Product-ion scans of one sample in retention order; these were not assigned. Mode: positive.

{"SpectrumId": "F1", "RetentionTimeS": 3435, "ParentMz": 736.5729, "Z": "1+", "peaks": {"184.0593": 100.0,"185.0524": 30.4,"186.0560": 12.2}}

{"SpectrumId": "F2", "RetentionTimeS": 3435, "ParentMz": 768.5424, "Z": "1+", "peaks": {"627.5618": 100.0,"628.3483": 3.5,"709.5197": 71.2,"710.3667": 2.9,"725.5215": 26.5}}

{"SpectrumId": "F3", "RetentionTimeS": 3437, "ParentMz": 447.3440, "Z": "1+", "peaks": {"85.1029": 16.8,"141.0651": 67.0,"148.9838": 5.3,"289.0684": 100.0,"307.1629": 34.7,"431.0629": 3.9}}

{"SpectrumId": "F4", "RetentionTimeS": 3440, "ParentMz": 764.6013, "peaks": {"184.0724": 100.0,"185.0760": 22.9,"186.0768": 10.0,"262.2515": 2.5,"764.6038": 3.1}}

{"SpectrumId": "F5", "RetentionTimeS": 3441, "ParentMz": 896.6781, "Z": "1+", "peaks": {"184.1293": 5.8,"314.1317": 25.4,"399.7059": 5.5,"490.5221": 5.7,"492.4729": 5.3,"517.2250": 5.7,"525.2294": 5.3,"565.3508": 8.3,"627.6388": 5.4,"689.5701": 10.6,"697.6240": 5.4,"702.6475": 20.4,"711.6244": 100.0,"712.8092": 5.4,"713.6071": 13.8,"748.2615": 5.8,"798.4813": 10.3,"799.7172": 7.9,"809.6788": 17.2,"819.5833": 6.5,"836.0544": 10.7,"836.8608": 28.6,"837.5922": 48.0,"838.6890": 87.2,"860.6918": 9.4,"877.6954": 6.0,"878.7207": 75.9,"879.6405": 11.7}}

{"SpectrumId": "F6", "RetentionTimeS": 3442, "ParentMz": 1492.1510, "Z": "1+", "peaks": {"720.7507": 8.4,"721.6689": 7.7,"732.6923": 2.5,"733.7177": 3.7,"734.6620": 27.0,"735.7263": 3.5,"746.7028": 100.0,"747.6936": 92.4,"748.6403": 5.3,"759.7141": 19.6,"760.7117": 21.0,"761.6871": 15.4,"772.7366": 10.3,"773.7575": 10.5,"774.8228": 2.7,"916.8374": 2.4,"917.7249": 29.2,"929.8444": 5.4,"930.8208": 7.3,"1434.3073": 10.3}}

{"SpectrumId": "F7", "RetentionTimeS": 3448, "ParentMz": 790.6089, "peaks": {"184.0372": 100.0,"185.0242": 22.1,"186.0041": 6.8,"385.2478": 5.6,"406.3093": 19.3,"605.6232": 34.1,"610.7167": 5.8,"628.7497": 2.1,"649.6023": 15.8,"747.5735": 10.3,"772.5469": 4.0}}

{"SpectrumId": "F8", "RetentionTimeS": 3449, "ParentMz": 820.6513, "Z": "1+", "peaks": {"183.9664": 60.1,"635.6807": 5.9,"636.5964": 2.0,"677.6515": 3.5,"678.5612": 17.7,"679.6313": 100.0,"697.6903": 3.0,"757.8088": 2.1,"760.5142": 44.7,"761.5753": 29.6,"762.6277": 89.4,"776.5070": 19.3,"777.6293": 19.2,"802.7936": 4.1}}

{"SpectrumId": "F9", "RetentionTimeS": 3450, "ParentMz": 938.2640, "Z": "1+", "peaks": {"341.2006": 53.9,"342.0676": 35.5,"355.9647": 23.9,"357.1270": 17.4,"359.2275": 22.3,"371.0987": 46.2,"372.1896": 35.2,"429.1384": 53.9,"431.1729": 22.1,"445.1934": 34.1,"446.2732": 22.7,"602.3264": 20.3,"638.5800": 20.3,"654.4603": 53.4,"677.7090": 31.3,"730.2113": 19.1,"792.2427": 21.9,"797.9199": 20.4,"811.1331": 22.5,"818.6257": 33.9,"819.8689": 26.3,"876.7322": 18.0,"877.6293": 100.0,"879.3643": 23.6,"891.9512": 21.7,"893.4094": 21.2,"919.7147": 42.8,"920.7592": 41.0}}

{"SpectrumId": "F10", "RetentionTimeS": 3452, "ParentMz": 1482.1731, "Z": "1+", "peaks": {"718.6622": 3.5,"719.7831": 8.2,"720.6797": 100.0,"721.6621": 4.7,"734.6753": 16.9,"735.6947": 5.3,"736.7041": 2.7,"746.7232": 4.4,"747.7345": 7.8,"748.6863": 9.2,"761.9243": 4.5,"762.7249": 68.2,"763.6938": 7.2,"764.6516": 3.5,"776.6857": 14.4,"903.7434": 3.0,"945.7401": 10.7,"1423.2068": 7.5}}

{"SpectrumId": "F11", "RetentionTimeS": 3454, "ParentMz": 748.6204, "peaks": {"184.0172": 100.0,"185.0043": 15.4,"186.0093": 4.7,"364.2812": 3.0,"607.6342": 14.2,"624.6402": 9.2}}

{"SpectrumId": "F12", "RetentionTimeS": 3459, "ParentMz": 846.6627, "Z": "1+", "peaks": {"184.0144": 10.3,"478.4834": 2.3,"605.5701": 2.1,"661.6502": 21.1,"663.6871": 3.3,"704.8672": 2.0,"705.6562": 100.0,"706.4667": 2.1,"783.7015": 2.1,"786.6560": 7.8,"787.5972": 29.0,"788.6833": 8.3,"801.9622": 2.4,"803.6873": 6.7,"828.7300": 6.4}}

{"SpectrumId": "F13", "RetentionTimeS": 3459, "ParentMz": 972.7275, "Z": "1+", "peaks": {"312.2056": 3.0,"345.2828": 3.0,"606.0571": 4.2,"610.6533": 3.3,"627.7279": 3.4,"630.7618": 25.4,"631.4228": 4.5,"639.4708": 2.4,"648.8885": 4.7,"673.6647": 2.4,"754.3661": 5.6,"761.6899": 3.2,"788.0403": 3.3,"789.7854": 33.6,"792.7122": 2.6,"801.0327": 4.4,"810.8300": 8.0,"816.8621": 2.8,"873.8751": 4.5,"895.9286": 3.6,"896.9678": 4.7,"910.0364": 4.7,"912.6853": 5.5,"927.7770": 4.6,"929.8984": 3.3,"954.8413": 100.0,"955.8538": 8.2,"956.8131": 2.6}}

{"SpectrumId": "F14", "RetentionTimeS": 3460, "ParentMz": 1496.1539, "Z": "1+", "peaks": {"734.5948": 95.9,"735.5875": 2.5,"748.6628": 14.1,"762.6644": 100.0,"763.6540": 5.0,"764.6244": 3.0,"776.6771": 14.8,"917.6665": 4.9,"945.7385": 6.3,"1437.2515": 6.3}}

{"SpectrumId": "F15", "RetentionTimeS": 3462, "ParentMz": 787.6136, "peaks": {"183.9975": 100.0,"185.0024": 22.0,"186.0720": 6.0,"727.6816": 3.8,"728.6650": 11.3,"769.6486": 13.8}}

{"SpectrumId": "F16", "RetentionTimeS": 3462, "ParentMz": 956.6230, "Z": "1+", "peaks": {"97.0285": 3.5,"114.0220": 2.7,"154.1842": 2.8,"167.1886": 3.0,"184.0712": 7.2,"252.2662": 14.8,"253.2726": 4.3,"264.2673": 100.0,"265.2708": 65.8,"266.2745": 11.5,"282.2783": 14.9,"283.2811": 8.6,"294.1769": 3.2,"422.6742": 2.4,"614.5994": 3.4,"616.6216": 3.7,"624.4906": 2.7,"631.6201": 5.0,"632.6254": 7.1}}

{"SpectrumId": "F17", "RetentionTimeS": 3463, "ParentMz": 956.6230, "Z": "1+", "peaks": {"264.2031": 47.6,"265.2989": 34.3,"266.3088": 10.3,"366.4363": 2.1,"409.3231": 2.1,"601.7266": 5.8,"602.7776": 3.7,"612.6859": 28.1,"613.7657": 55.1,"614.6873": 100.0,"615.7147": 19.0,"616.6915": 14.8,"630.6471": 12.1,"631.7092": 56.7,"632.6912": 95.1,"633.4674": 3.7,"734.7089": 2.1,"762.7817": 2.5,"772.7593": 2.5,"793.9358": 4.3,"794.8412": 11.1,"810.6105": 3.2,"882.7469": 2.8,"900.6797": 2.3,"920.8690": 3.8,"938.7394": 16.8,"939.7008": 3.8}}

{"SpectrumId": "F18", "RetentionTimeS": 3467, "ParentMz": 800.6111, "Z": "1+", "peaks": {"184.0179": 100.0,"185.0229": 3.6,"414.3130": 2.5,"657.6322": 4.7,"658.7090": 10.6,"659.6210": 31.0,"677.6902": 4.3,"740.7451": 5.4,"741.5552": 60.6,"756.5634": 7.1,"757.5464": 39.7,"781.9086": 2.7,"782.7511": 2.4}}

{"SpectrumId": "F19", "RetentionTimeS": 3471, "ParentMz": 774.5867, "peaks": {"184.0102": 100.0,"184.9708": 9.5,"207.0194": 2.0,"237.0246": 19.6,"311.0576": 3.5,"385.1859": 4.4,"390.2797": 8.1,"605.6093": 5.3,"631.6474": 2.9,"632.6448": 3.6,"633.5918": 23.5,"650.6298": 65.9,"651.5276": 4.6,"731.5541": 24.5,"756.7870": 2.5}}

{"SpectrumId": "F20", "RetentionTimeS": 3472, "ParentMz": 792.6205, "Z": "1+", "peaks": {"120.9656": 2.1,"124.9993": 2.8,"164.0074": 4.0,"184.0722": 100.0,"185.0758": 24.9,"186.0766": 25.1,"187.0803": 4.9,"629.5465": 2.3,"651.5272": 7.6,"792.6277": 16.3}}

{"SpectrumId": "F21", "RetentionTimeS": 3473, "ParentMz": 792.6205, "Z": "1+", "peaks": {"184.0045": 35.1,"184.9939": 12.9,"186.0107": 10.7,"387.3701": 2.6,"404.3049": 2.0,"406.3338": 6.4,"650.6227": 2.4,"651.6116": 100.0,"733.5927": 7.5,"748.5878": 3.5,"749.6167": 10.2,"774.6912": 5.0}}

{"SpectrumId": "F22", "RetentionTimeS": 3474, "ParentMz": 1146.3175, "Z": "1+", "peaks": {"267.0903": 3.6,"281.1015": 6.0,"282.0444": 4.4,"327.0179": 2.2,"341.0645": 8.1,"342.0905": 2.9,"355.0893": 19.3,"356.1287": 8.1,"371.1487": 7.9,"429.1247": 25.0,"430.0872": 18.9,"445.2370": 6.0,"446.1212": 2.9,"503.2809": 8.0,"504.1959": 6.5,"519.1865": 2.8,"577.2158": 2.1,"578.1523": 2.3,"1096.2562": 3.2,"1110.9589": 9.9,"1112.2460": 100.0,"1112.9928": 2.3}}

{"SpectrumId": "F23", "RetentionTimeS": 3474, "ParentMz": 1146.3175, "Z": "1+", "peaks": {"250.9988": 2.2,"266.9838": 4.3,"280.9841": 12.5,"324.9646": 3.4,"341.0541": 15.3,"355.0241": 40.7,"371.1554": 10.2,"429.0416": 44.1,"445.1711": 9.3,"503.1137": 16.8,"577.2297": 4.2,"651.2129": 2.2,"1094.3387": 3.6,"1095.2635": 4.4,"1110.0282": 8.9,"1111.2217": 100.0}}

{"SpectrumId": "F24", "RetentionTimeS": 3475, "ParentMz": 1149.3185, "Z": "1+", "peaks": {"267.0125": 2.7,"267.9999": 2.4,"281.0506": 5.4,"282.0469": 2.1,"283.1100": 2.8,"341.0315": 7.2,"342.0986": 4.2,"343.0405": 2.1,"355.1120": 15.0,"356.0630": 10.1,"357.0706": 6.6,"371.1905": 3.4,"372.1989": 2.2,"429.1438": 10.5,"430.1888": 10.1,"431.1390": 9.7,"432.1460": 6.1,"445.2354": 4.3,"447.2002": 4.0,"503.2277": 3.7,"504.2121": 5.0,"505.1698": 4.8,"653.3289": 2.1,"1098.2101": 3.1,"1112.4607": 5.1,"1114.1521": 100.0}}

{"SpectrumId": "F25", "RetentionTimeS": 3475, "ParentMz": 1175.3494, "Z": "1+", "peaks": {"267.0627": 12.6,"281.0556": 27.2,"282.0139": 9.3,"283.1043": 12.2,"325.0873": 13.7,"327.0939": 12.5,"341.0912": 38.3,"342.0763": 12.7,"343.1199": 10.0,"355.0727": 99.4,"356.0691": 32.5,"357.1611": 30.3,"371.2554": 13.3,"372.1829": 18.4,"373.1472": 11.7,"429.1301": 100.0,"430.1575": 42.8,"431.1376": 39.1,"445.1070": 16.7,"446.1940": 7.0,"447.2721": 9.9,"503.1520": 16.1,"504.1362": 20.9,"505.2635": 26.9,"519.3999": 7.7,"520.2645": 6.7,"1112.8026": 25.4,"1113.5468": 31.5}}

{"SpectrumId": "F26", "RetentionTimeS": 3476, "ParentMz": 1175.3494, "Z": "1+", "peaks": {"250.9593": 4.5,"266.9765": 12.2,"280.9749": 20.3,"282.0627": 10.5,"325.0056": 11.7,"325.8563": 5.3,"340.9465": 28.1,"342.0097": 12.9,"354.9996": 89.9,"355.9990": 38.9,"369.2704": 4.2,"371.0576": 20.8,"372.0937": 9.4,"429.0682": 100.0,"430.0781": 54.9,"445.0384": 19.0,"446.0999": 15.5,"503.1755": 26.2,"504.1457": 24.9,"519.1395": 4.2,"576.9236": 8.0,"781.9705": 7.3,"793.9698": 5.2,"794.9447": 5.6,"1033.5548": 4.8,"1095.6410": 4.1,"1111.2719": 6.5,"1112.3075": 34.4}}

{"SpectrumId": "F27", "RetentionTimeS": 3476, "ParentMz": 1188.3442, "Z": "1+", "peaks": {"355.1291": 30.1,"478.5021": 19.9,"561.1703": 20.1,"606.7952": 20.9,"698.7825": 22.6,"762.6655": 32.2,"764.4464": 19.4,"777.7594": 21.4,"784.7408": 29.5,"786.2909": 49.3,"794.9362": 53.3,"795.6910": 47.7,"807.4739": 67.2,"810.7015": 26.4,"835.6195": 29.0,"875.3112": 27.4,"876.5763": 24.8,"886.1241": 66.3,"961.3094": 31.2,"1046.5110": 100.0,"1047.4724": 77.0,"1061.4312": 24.3,"1083.0100": 19.7,"1087.8151": 28.1,"1129.6456": 32.3,"1136.0460": 18.7,"1171.2246": 44.8,"1172.0978": 48.4}}

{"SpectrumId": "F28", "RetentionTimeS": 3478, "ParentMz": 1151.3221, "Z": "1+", "peaks": {"281.0228": 6.1,"282.0057": 4.2,"283.0651": 2.9,"341.0562": 3.3,"342.0337": 4.0,"343.0172": 6.6,"355.0611": 7.6,"356.0752": 10.5,"357.0574": 10.3,"358.0608": 8.5,"359.0695": 3.8,"371.1530": 3.9,"372.2563": 3.4,"373.1716": 3.3,"429.0940": 10.1,"430.1447": 9.9,"431.1058": 18.1,"432.2468": 9.1,"433.1837": 6.0,"447.1891": 3.0,"503.2011": 3.0,"504.2115": 4.1,"505.1098": 5.5,"506.1366": 3.6,"580.1451": 3.1,"1114.7980": 11.7,"1115.6813": 19.3,"1116.3160": 100.0}}

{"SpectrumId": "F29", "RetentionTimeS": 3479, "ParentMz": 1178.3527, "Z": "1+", "peaks": {"267.0390": 25.3,"281.1053": 33.3,"282.1126": 13.7,"283.1325": 18.6,"297.1203": 23.0,"341.1297": 44.4,"342.0932": 38.7,"343.1087": 30.7,"355.1478": 71.8,"356.1396": 44.0,"357.1551": 62.7,"358.1300": 25.8,"371.2154": 27.5,"372.1226": 25.1,"429.1030": 34.2,"430.1258": 58.5,"431.0852": 100.0,"432.2142": 52.0,"433.2825": 25.7,"445.2580": 22.2,"446.1915": 14.8,"447.2513": 30.0,"448.5049": 16.8,"503.2057": 35.2,"505.3138": 22.1,"810.7278": 20.4,"1114.7233": 29.5,"1115.4194": 79.2}}

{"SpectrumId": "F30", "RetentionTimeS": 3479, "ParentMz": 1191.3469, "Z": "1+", "peaks": {"358.0770": 23.0,"504.4696": 12.4,"607.4492": 13.5,"641.4637": 9.8,"682.7078": 30.4,"742.7528": 17.3,"745.6392": 21.2,"747.3087": 11.5,"762.6761": 21.3,"782.7942": 5.9,"796.1685": 100.0,"809.8386": 5.0,"810.8494": 24.3,"816.9376": 13.7,"833.6921": 16.9,"900.7594": 17.3,"1028.9006": 16.6,"1044.5712": 21.3,"1084.9532": 15.6,"1090.2046": 20.4,"1113.9165": 8.0,"1172.6534": 39.7,"1176.3951": 17.8}}

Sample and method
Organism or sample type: Mus musculus
MS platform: LTQ Orbitrap Velos Pro
Study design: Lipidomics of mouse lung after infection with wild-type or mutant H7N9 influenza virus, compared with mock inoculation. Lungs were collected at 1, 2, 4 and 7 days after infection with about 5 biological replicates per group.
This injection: time: 7 days; method: lipidomics LC-MS/MS positive mode, LTQ Orbitrap Velos Pro; material: lung
Dataset: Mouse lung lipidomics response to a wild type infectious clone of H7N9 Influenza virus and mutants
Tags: omics, lipidomics, H7N9
MassIVE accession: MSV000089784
